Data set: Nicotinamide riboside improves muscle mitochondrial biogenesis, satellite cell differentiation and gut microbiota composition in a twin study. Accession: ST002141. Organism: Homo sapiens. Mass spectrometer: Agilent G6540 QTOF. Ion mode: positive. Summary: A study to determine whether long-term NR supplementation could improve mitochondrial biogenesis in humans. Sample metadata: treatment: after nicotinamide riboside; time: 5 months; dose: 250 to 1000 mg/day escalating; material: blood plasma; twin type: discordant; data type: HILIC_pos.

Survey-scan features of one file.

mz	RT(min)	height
696.350	0.45	1.2e3
351.328	0.45	1.2e3
641.543	0.46	2.2e3
378.323	0.46	2.2e3
582.312	0.46	2.2e3
405.370	0.46	2.1e3
600.319	0.46	2.0e3
301.217	0.46	1.9e3
391.344	0.46	1.5e3
572.447	0.46	1.5e3
612.331	0.46	1.4e3
652.358	0.46	1.3e3
210.158	0.46	9.5e2
463.338	0.47	1.5e3
293.211	0.48	2.2e3
334.187	0.48	1.4e3
318.191	0.48	1.1e3
317.210	0.48	1.1e3
732.546	0.49	2.0e3
455.274	0.50	2.1e3
591.318	0.50	2.0e3
499.297	0.50	1.5e3
428.338	0.50	1.4e3
123.082	0.50	1.3e3
213.147	0.50	1.2e3
353.232	0.50	9.6e2
561.475	0.50	8.2e2
752.374	0.51	2.2e3
336.204	0.51	2.1e3
276.195	0.51	1.7e3
578.283	0.51	1.7e3
290.161	0.51	1.6e3
546.455	0.51	1.1e3
285.124	0.52	1.8e3
882.435	0.52	1.7e3
940.472	0.52	1.4e3
710.361	0.52	1.2e3
603.306	0.52	1.1e3
431.384	0.52	9.8e2
666.336	0.53	2.2e3
226.159	0.53	2.1e3
898.460	0.53	2.0e3
884.442	0.53	1.9e3
768.399	0.53	1.8e3
530.281	0.53	1.7e3
754.382	0.53	1.6e3
766.385	0.53	1.6e3
840.423	0.53	1.5e3
135.117	0.53	1.3e3
391.340	0.53	1.2e3
1070.536	0.53	1.2e3
239.148	0.53	1.0e3
733.368	0.53	9.8e2
1186.582	0.53	8.6e2
169.087	0.53	8.5e2
255.162	0.53	8.5e2
203.065	0.53	8.0e2
475.218	0.54	2.1e3
796.397	0.54	2.1e3
148.112	0.54	1.8e3
926.458	0.54	1.8e3
489.233	0.54	1.8e3
319.226	0.54	1.5e3
1028.521	0.54	1.4e3
143.117	0.54	1.3e3
968.471	0.54	1.3e3
1026.511	0.54	1.2e3
1200.597	0.54	1.1e3
178.087	0.54	1.1e3
826.412	0.54	1.0e3
824.403	0.54	9.5e2
863.430	0.54	8.7e2
351.329	0.54	8.2e2
798.405	0.54	8.0e2
337.142	0.54	7.7e2
194.118	0.55	1.8e3
1014.508	0.55	1.6e3
970.481	0.55	1.4e3
1012.496	0.55	1.4e3
447.312	0.55	1.1e3
322.285	0.55	8.2e2
954.468	0.55	7.6e2
942.471	0.55	6.1e2
170.119	0.56	1.8e3
712.343	0.56	1.5e3
677.299	0.56	1.5e3
1158.587	0.56	1.4e3
607.297	0.56	1.3e3
1056.523	0.56	1.3e3
672.526	0.56	1.2e3
199.129	0.56	1.2e3
923.013	0.56	1.2e3
854.434	0.56	1.1e3
1100.548	0.56	9.8e2
956.471	0.56	9.0e2
168.121	0.56	8.0e2
984.496	0.56	7.2e2
1272.625	0.56	5.9e2
109.076	0.56	5.1e2
139.123	0.57	1.6e3
